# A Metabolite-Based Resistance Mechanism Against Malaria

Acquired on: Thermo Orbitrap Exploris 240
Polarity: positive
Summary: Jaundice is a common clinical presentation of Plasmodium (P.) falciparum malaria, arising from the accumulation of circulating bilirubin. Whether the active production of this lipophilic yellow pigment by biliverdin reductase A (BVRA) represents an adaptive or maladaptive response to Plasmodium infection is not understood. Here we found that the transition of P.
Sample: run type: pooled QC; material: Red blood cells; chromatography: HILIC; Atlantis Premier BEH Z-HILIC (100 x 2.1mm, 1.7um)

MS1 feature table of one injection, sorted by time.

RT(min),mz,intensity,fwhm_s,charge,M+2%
0.76,215.127,1.0e5,9,-,-
0.76,404.317,1.0e5,4,-,-
0.76,493.353,1.0e5,5,-,-
0.76,507.368,9.8e4,6,-,-
0.76,732.546,9.4e4,6,-,-
0.76,329.005,9.2e4,5,-,-
0.76,711.503,9.0e4,5,2,-
0.76,584.472,8.6e4,5,-,-
0.76,733.516,8.3e4,6,2,-
0.76,433.199,8.1e4,6,-,-
0.76,537.379,7.5e4,5,-,-
0.76,392.337,7.2e4,5,-,-
0.76,280.263,6.7e4,11,-,-
0.78,281.138,6.3e5,6,-,-
0.78,488.300,5.8e5,6,1,-
0.78,135.117,4.5e5,5,-,-
0.78,353.208,3.5e5,5,-,-
0.78,457.238,3.2e5,5,-,-
0.78,119.083,3.1e5,6,-,-
0.78,441.207,3.1e5,5,-,-
0.78,485.269,3.1e5,6,-,-
0.78,337.234,3.0e5,5,-,-
0.78,119.085,2.9e5,5,-,-
0.78,352.305,2.3e5,5,-,-
0.78,364.196,2.1e5,6,-,-
0.78,499.260,1.7e5,5,-,-
0.78,397.200,1.7e5,5,-,-
0.78,295.117,1.6e5,6,-,-
0.78,276.144,1.5e5,6,-,-
0.78,479.163,1.5e5,5,-,-
0.78,426.306,1.4e5,6,-,-
0.78,435.212,1.4e5,5,-,-
0.78,446.253,1.4e5,6,-,-
0.78,283.190,1.3e5,7,-,-
0.78,313.237,1.3e5,5,-,-
0.78,404.336,1.2e5,6,-,-
0.78,301.154,1.2e5,5,-,-
0.78,300.216,1.1e5,6,-,-
0.78,295.226,1.1e5,5,-,-
0.78,390.212,1.1e5,5,-,-
0.78,298.274,1.1e5,8,-,-
0.78,376.286,1.1e5,5,-,-
0.78,514.315,1.1e5,4,-,-
0.78,485.245,1.0e5,5,-,-
0.78,308.206,9.9e4,6,-,-
0.78,334.186,9.8e4,7,-,-
0.78,293.211,9.8e4,5,-,-
0.78,476.244,9.4e4,6,-,-
0.78,305.211,9.1e4,4,-,-
0.78,502.279,8.1e4,5,-,-
0.78,396.331,8.1e4,5,-,-
0.78,340.248,8.0e4,6,-,-
0.78,440.211,7.8e4,4,-,-
0.78,307.189,7.6e4,5,-,-
0.78,320.206,7.1e4,10,-,-
0.78,269.211,6.8e4,6,-,-
0.80,277.201,4.3e5,4,-,-
0.80,171.138,3.2e5,5,-,-
0.80,625.178,2.8e5,7,1,61
0.80,500.379,2.8e5,6,-,-
0.80,368.264,2.7e5,6,-,-
0.80,276.217,2.3e5,5,-,-
0.80,256.227,2.2e5,6,-,-
0.80,253.180,2.1e5,6,-,-
0.80,331.128,2.0e5,10,-,-
0.80,547.218,1.8e5,6,-,-
0.80,271.107,1.7e5,4,-,-
0.80,359.159,1.6e5,6,-,-
0.80,267.195,1.6e5,6,-,-
0.80,135.080,1.5e5,5,-,-
0.80,208.096,1.5e5,5,-,-
0.80,263.164,1.4e5,5,-,-
0.80,135.078,1.3e5,5,-,-
0.80,213.148,1.3e5,4,-,-
0.80,309.206,1.3e5,5,-,-
0.80,249.148,1.3e5,5,-,-
0.80,285.206,1.2e5,6,-,-
0.80,239.200,1.2e5,4,-,-
0.80,249.206,1.2e5,4,-,-
0.80,269.174,1.2e5,6,-,-
0.80,265.180,1.1e5,6,-,-
0.80,158.154,1.1e5,6,-,-
0.80,293.174,1.1e5,6,-,-
0.80,295.190,1.1e5,5,-,-
0.80,311.221,1.1e5,6,-,-
0.80,121.101,1.0e5,4,-,-
0.80,279.195,1.0e5,5,-,-
0.80,223.169,9.4e4,7,-,-
0.80,370.259,8.6e4,7,-,-
0.80,315.252,8.6e4,4,-,-
0.80,279.159,8.6e4,7,-,-
0.80,653.425,8.5e4,5,-,-
0.80,328.248,8.3e4,6,-,-
0.80,241.180,8.0e4,5,-,-
0.80,278.159,8.0e4,7,-,-
0.80,326.232,7.8e4,5,-,-
0.80,291.159,7.7e4,4,-,-
0.80,342.263,7.3e4,7,-,-
0.80,389.170,6.8e4,8,-,-
0.80,386.253,6.6e4,5,-,-
0.81,442.337,6.1e5,6,-,-
0.81,269.128,5.5e5,6,-,-
0.81,293.196,5.2e5,4,-,-
0.81,404.206,5.1e5,6,-,-
0.81,254.102,4.9e5,6,-,-
0.81,310.222,3.7e5,4,-,-
0.81,387.180,2.5e5,4,-,-
0.81,178.086,2.2e5,4,-,-
0.81,255.112,2.1e5,6,-,-
0.81,279.180,2.1e5,4,-,-
0.81,195.138,1.8e5,5,-,-
0.81,237.148,1.6e5,5,-,-
0.81,338.253,1.6e5,7,-,-
0.81,233.174,1.5e5,5,-,-
0.81,322.258,1.5e5,7,-,-
0.81,302.232,1.4e5,6,-,-
0.81,344.243,1.4e5,6,-,-
0.81,382.279,1.4e5,6,-,-
0.81,251.164,1.4e5,6,-,-
0.81,629.173,1.3e5,5,-,-
0.81,209.153,1.3e5,6,-,-
0.81,277.179,1.2e5,5,-,-
0.81,286.201,1.1e5,5,-,-
0.81,225.148,1.1e5,7,-,-
0.81,391.186,1.1e5,4,-,-
0.81,267.159,9.8e4,6,-,-
0.81,354.248,9.8e4,6,-,-
0.81,225.185,9.7e4,5,-,-
0.81,255.159,9.5e4,8,-,-
0.81,258.170,9.3e4,5,-,-
0.81,316.248,9.1e4,4,-,-
0.81,281.174,9.0e4,7,-,-
0.81,272.222,8.1e4,6,-,-
0.81,288.253,7.9e4,8,-,-
0.81,255.195,7.9e4,7,-,-
0.81,311.185,7.9e4,4,-,-
0.81,235.169,7.4e4,5,-,-
0.81,314.232,7.4e4,5,-,-
0.81,207.138,7.0e4,7,-,-
0.81,288.216,6.8e4,4,-,-
0.81,326.378,6.7e4,11,-,-
0.83,99.100,6.3e5,7,-,-
0.83,235.154,3.1e5,3,-,-
0.83,367.268,2.6e5,6,-,-
0.83,392.218,2.4e5,5,-,-
0.83,211.169,2.3e5,5,-,-
0.83,324.238,2.1e5,6,-,-
0.83,296.206,1.8e5,6,-,-
0.83,181.122,1.7e5,5,-,-
0.83,223.133,1.7e5,5,-,-
0.83,197.153,1.6e5,4,-,-
0.83,101.059,1.5e5,5,-,-
0.83,369.142,1.4e5,4,-,-
0.83,480.213,1.4e5,6,-,-
0.83,316.211,1.3e5,5,-,-
0.83,239.164,1.3e5,7,-,-
0.83,478.197,1.2e5,6,-,-
0.83,205.122,1.0e5,5,-,-
0.83,235.133,8.0e4,5,-,-
0.83,641.260,7.3e4,4,-,-
0.83,332.206,7.3e4,12,-,-
0.84,207.159,5.0e5,3,-,-
0.84,375.154,4.6e5,8,1,-
0.84,184.097,3.6e5,4,-,-
0.84,272.113,3.0e5,6,-,-
0.84,354.285,2.6e5,4,-,-
0.84,152.070,2.6e5,4,-,-
0.84,249.169,2.4e5,4,-,-
0.84,244.154,2.4e5,5,-,-
0.84,182.154,2.4e5,4,-,-
0.84,227.128,2.2e5,4,-,-
0.84,665.244,2.1e5,6,1,-
0.84,167.106,1.7e5,5,-,-
0.84,479.205,1.6e5,6,-,-
0.84,179.106,1.3e5,5,-,-
0.84,443.232,1.2e5,5,-,-
0.84,272.185,1.1e5,6,-,-
0.84,405.165,1.0e5,6,-,-
0.84,209.117,9.7e4,6,-,-
0.84,288.180,9.1e4,7,-,-
0.84,481.217,8.8e4,5,-,-
0.84,242.175,8.8e4,4,-,-
0.84,73.065,8.5e4,6,-,-
0.84,330.227,7.4e4,4,-,-
0.84,466.197,7.2e4,5,-,-
0.86,345.144,6.4e5,6,1,-
0.86,194.081,3.0e5,7,-,-
0.86,200.164,2.5e5,6,-,-
0.86,191.106,2.4e5,5,-,-
0.86,231.159,1.4e5,4,-,-
0.86,183.138,1.4e5,6,-,-
0.86,256.300,1.3e5,6,-,-
0.86,224.185,1.2e5,5,-,-
0.86,599.249,1.2e5,5,-,-
0.86,211.133,1.1e5,7,-,-
0.86,370.279,1.0e5,5,-,-
0.86,356.264,1.0e5,5,-,-
0.86,266.196,9.5e4,4,-,-
0.86,242.284,9.0e4,6,-,-
0.86,253.143,7.8e4,7,-,-
0.86,624.170,7.7e4,9,-,-
0.86,227.164,7.5e4,7,-,-
0.87,209.093,5.9e5,4,-,-
0.87,295.211,3.9e5,4,-,-
0.87,377.170,3.9e5,6,-,-
0.87,296.243,3.8e5,4,-,-
0.87,316.118,3.0e5,5,-,-
0.87,299.139,2.7e5,4,-,-
0.87,177.091,2.0e5,5,-,-
0.87,216.195,2.0e5,4,-,-
0.87,312.238,1.7e5,5,-,-
0.87,230.175,1.6e5,3,-,-
0.87,285.123,1.5e5,5,-,-
0.87,540.233,1.4e5,6,-,-
0.87,186.149,1.4e5,5,-,-
0.87,496.207,1.1e5,5,-,-
0.87,195.101,1.1e5,6,-,-
0.87,422.228,1.0e5,4,-,-
0.87,340.232,9.0e4,6,-,-
0.87,760.584,8.5e4,4,-,-
0.87,508.207,8.2e4,6,-,-
0.87,228.159,7.9e4,4,-,-
0.87,542.249,7.0e4,5,-,-
0.87,318.191,6.7e4,11,-,-
0.89,172.133,6.4e5,5,-,-
0.89,193.107,4.6e5,4,-,-
0.89,242.102,3.9e5,5,-,-
0.89,450.357,3.8e5,6,-,-
0.89,331.165,3.4e5,4,-,-
0.89,355.126,2.7e5,4,-,-
0.89,228.268,2.6e5,7,-,-
0.89,528.233,2.6e5,5,-,-
0.89,342.212,2.0e5,6,-,-
0.89,421.160,1.9e5,4,-,-
0.89,240.086,1.8e5,7,-,-
0.89,409.160,1.7e5,6,-,-
0.89,228.123,1.5e5,5,-,-
0.89,131.070,1.5e5,6,-,-
0.89,647.270,1.5e5,4,-,-
0.89,268.211,1.4e5,8,-,-
0.89,524.202,1.3e5,4,-,-
0.89,395.181,1.1e5,5,-,-
0.89,371.100,1.1e5,4,-,-
0.89,454.388,1.1e5,4,-,-
0.89,181.086,1.0e5,4,-,-
0.89,155.106,8.9e4,5,-,-
0.89,734.568,7.7e4,5,-,-
0.89,631.276,7.6e4,5,-,-
0.90,393.165,6.4e5,5,-,-
0.90,223.154,5.8e5,4,-,-
0.90,422.326,4.4e5,4,-,-
0.90,412.341,4.3e5,4,-,-
0.90,268.175,4.1e5,3,-,-
0.90,633.254,3.8e5,4,-,-
0.90,300.289,3.4e5,4,-,-
0.90,210.112,3.4e5,5,-,-
0.90,378.202,3.2e5,4,-,-
0.90,210.133,2.9e5,4,-,-
0.90,87.044,2.8e5,5,-,-
0.90,198.149,2.5e5,5,-,-
0.90,244.118,2.4e5,6,-,-
0.90,423.274,2.3e5,6,-,-
0.90,216.159,1.9e5,3,-,-
0.90,116.107,1.9e5,9,-,-
0.90,512.202,1.8e5,5,-,-
0.90,445.287,1.7e5,6,-,-
0.90,312.201,1.6e5,4,-,-
0.90,252.180,1.3e5,6,-,-
0.90,489.314,1.2e5,4,-,-
0.90,452.373,1.0e5,4,-,-
0.90,313.118,8.7e4,6,-,-
0.90,183.101,7.3e4,6,-,-
0.92,270.191,6.2e5,3,-,-
0.92,652.411,4.9e5,4,-,-
0.92,179.128,4.5e5,3,-,-
0.92,391.150,4.4e5,4,-,-
0.92,401.261,3.1e5,4,-,-
0.92,450.378,2.8e5,5,-,-
0.92,214.107,2.7e5,5,-,-
0.92,154.086,2.3e5,5,-,-
0.92,636.423,2.2e5,4,1,-
0.92,207.122,1.9e5,4,-,-
0.92,423.176,1.7e5,3,-,-
0.92,349.139,1.7e5,7,-,-
0.92,678.469,1.6e5,6,-,-
0.92,183.149,1.4e5,5,-,-
0.92,232.118,1.3e5,5,-,-
0.92,258.279,9.8e4,5,-,-
0.92,184.133,8.1e4,7,-,-
0.93,302.102,6.4e5,3,-,-
0.93,284.206,6.3e5,4,-,-
0.93,487.352,6.3e5,3,-,-
0.93,594.376,6.1e5,3,1,-
0.93,287.080,5.4e5,4,-,-
0.93,170.117,5.1e5,4,-,-
0.93,703.574,5.1e5,5,1,-
0.93,177.112,4.4e5,3,-,-
0.93,363.155,4.3e5,7,-,-
0.93,133.086,4.2e5,5,-,-
0.93,165.112,3.7e5,3,-,-
0.93,666.433,3.7e5,3,1,-
0.93,253.164,3.5e5,3,-,-
0.93,440.336,3.5e5,3,-,-
0.93,622.407,3.1e5,3,1,-
0.93,328.232,3.1e5,6,-,-
0.93,610.370,3.0e5,3,-,-
0.93,228.232,3.0e5,4,-,-
0.93,139.123,2.9e5,5,-,-
0.93,212.164,2.9e5,6,-,-
0.93,238.165,2.9e5,6,-,-
0.93,188.128,2.8e5,4,-,-
0.93,347.123,2.6e5,4,-,-
0.93,638.402,2.6e5,3,-,-
0.93,675.543,2.1e5,4,-,-
0.93,267.180,2.1e5,4,-,-
0.93,200.092,2.1e5,5,-,-
0.93,628.382,2.1e5,4,2,-
0.93,258.170,1.9e5,4,-,-
0.93,606.369,1.9e5,4,-,-
0.93,379.149,1.8e5,8,-,-
0.93,222.149,1.7e5,6,-,-
0.93,246.097,1.6e5,4,-,-
0.93,562.342,1.6e5,3,-,-
0.93,672.408,1.5e5,4,-,-
0.93,381.165,1.5e5,5,-,-
0.93,202.142,1.5e5,4,-,-
0.93,584.356,1.4e5,6,2,-
0.93,175.096,1.3e5,4,-,-
0.93,650.395,1.2e5,4,2,-
0.93,581.364,9.5e4,3,-,-
0.93,137.046,7.4e4,8,-,-
0.93,346.222,7.0e4,7,-,-
0.95,184.144,3.4e5,3,-,-
0.95,186.981,2.9e5,7,-,-
0.95,302.196,2.3e5,7,-,-
0.95,192.976,2.3e5,3,-,-
0.95,243.279,2.3e5,4,-,-
0.95,261.111,2.1e5,4,-,-
0.95,167.013,1.6e5,5,-,-
0.95,178.122,1.4e5,4,-,-
0.95,542.207,1.3e5,6,-,-
0.95,125.986,1.3e5,4,-,-
0.95,227.175,1.3e5,4,-,-
0.95,218.108,1.1e5,4,-,-
0.95,540.329,1.1e5,4,-,-
0.97,185.983,3.8e5,8,-,-
0.97,100.112,2.6e5,12,-,-
0.97,217.085,8.2e4,9,-,-
0.97,129.102,7.3e4,9,-,-
0.97,98.071,7.2e4,11,-,-
0.97,104.107,6.8e4,12,-,-
0.98,97.076,2.8e5,13,-,-
0.98,90.091,1.2e5,18,-,-
1.00,168.123,3.6e5,10,-,-
1.00,118.086,3.1e5,16,-,-
1.00,189.052,2.8e5,9,1,-
1.03,79.021,1.7e5,4,-,-
1.03,284.187,1.5e5,8,-,-
1.04,196.154,2.9e5,7,1,-
1.04,240.161,1.7e5,6,-,-
1.07,388.316,6.9e4,21,-,-
1.09,175.086,4.4e5,5,1,-
1.09,97.039,3.7e5,5,1,-
1.09,232.154,1.7e5,7,1,-
1.12,182.985,1.1e5,4,-,-
1.14,81.017,4.8e5,6,-,-
1.17,97.039,2.8e5,5,-,-
1.18,114.066,2.5e5,70,-,-
1.18,171.149,2.4e5,5,1,-
1.20,80.020,1.4e5,7,-,-
1.21,113.107,2.5e5,6,-,-
1.21,139.123,1.7e5,15,1,-
1.23,88.075,2.9e5,20,1,-
1.24,375.321,2.7e5,18,-,-
1.24,115.123,1.4e5,19,-,-
1.29,60.044,3.7e5,12,-,-
1.31,708.510,3.8e5,22,1,-
1.31,171.149,2.4e5,8,-,-
1.32,343.331,7.4e4,25,1,-
1.35,253.263,1.3e5,17,-,-
1.37,228.268,1.0e5,20,-,-
1.37,146.980,9.5e4,11,-,-
1.38,144.982,2.2e5,11,-,-
1.38,310.222,1.1e5,6,-,-
1.38,364.342,1.0e5,29,1,-
1.38,520.332,8.4e4,15,-,-
1.40,182.081,2.7e5,13,-,-
1.40,388.253,2.5e5,15,1,11
1.40,432.280,1.6e5,17,1,12
1.40,476.306,1.4e5,17,-,-
1.40,352.232,9.0e4,24,-,-
1.41,344.227,4.1e5,8,1,-
1.41,283.175,3.0e5,6,1,-
1.41,393.165,3.0e5,4,1,-
1.41,198.076,2.3e5,4,-,-
1.41,328.232,2.2e5,6,-,-
1.41,287.080,1.9e5,17,1,-
1.41,360.362,1.2e5,108,1,-
1.41,354.248,7.8e4,5,-,-
1.41,421.160,7.0e4,3,-,-
